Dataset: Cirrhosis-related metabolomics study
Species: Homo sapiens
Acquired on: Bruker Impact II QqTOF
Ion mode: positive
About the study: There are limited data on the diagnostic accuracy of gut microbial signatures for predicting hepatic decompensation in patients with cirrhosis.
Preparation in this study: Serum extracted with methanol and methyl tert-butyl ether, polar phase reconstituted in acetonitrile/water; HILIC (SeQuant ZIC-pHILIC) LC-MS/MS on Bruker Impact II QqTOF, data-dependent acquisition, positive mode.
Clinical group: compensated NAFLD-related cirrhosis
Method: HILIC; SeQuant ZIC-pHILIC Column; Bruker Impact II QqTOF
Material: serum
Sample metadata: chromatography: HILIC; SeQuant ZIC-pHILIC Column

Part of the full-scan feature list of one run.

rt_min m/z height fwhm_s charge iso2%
34.55 282.101 1.7e3 109 - -
34.55 126.056 6.8e2 12 - -
34.55 159.065 6.5e2 27 - -
34.56 153.066 7.8e2 10 - -
34.56 127.076 7.2e2 15 - -
34.56 432.282 4.7e2 10 - -
34.57 368.068 7.2e2 44 - -
34.57 664.462 6.1e2 31 - -
34.64 393.243 4.9e2 11 - -
34.66 391.288 5.5e2 22 - -
34.66 305.187 5.3e2 8 - -
34.66 347.197 5.2e2 4 - -
34.66 428.276 4.4e2 7 - -
34.67 229.198 4.5e2 8 - -
34.70 153.066 5.5e2 17 - -
34.72 117.091 6.1e2 20 - -
34.72 144.982 5.0e2 29 - -
34.72 140.083 4.4e2 9 - -
34.76 124.040 5.2e2 9 - -
34.76 297.245 5.8e2 12 - -
34.78 227.165 4.9e2 6 - -
34.78 126.068 4.8e2 9 - -
34.79 163.133 7.1e2 9 - -
34.79 97.066 5.1e2 9 - -
34.82 89.072 5.3e2 12 - -
34.82 682.495 5.1e2 11 - -
34.82 331.228 4.7e2 9 - -
34.83 296.114 6.8e2 9 - -
34.83 211.170 6.1e2 10 - -
34.83 388.254 5.9e2 17 - -
34.83 213.149 4.6e2 13 - -
34.87 172.134 4.7e2 8 - -
34.90 193.143 5.6e2 7 - -
34.90 561.312 4.7e2 5 - -
34.91 251.989 6.9e2 26 - -
34.91 132.066 5.2e2 13 - -
34.93 119.087 8.7e2 20 - -
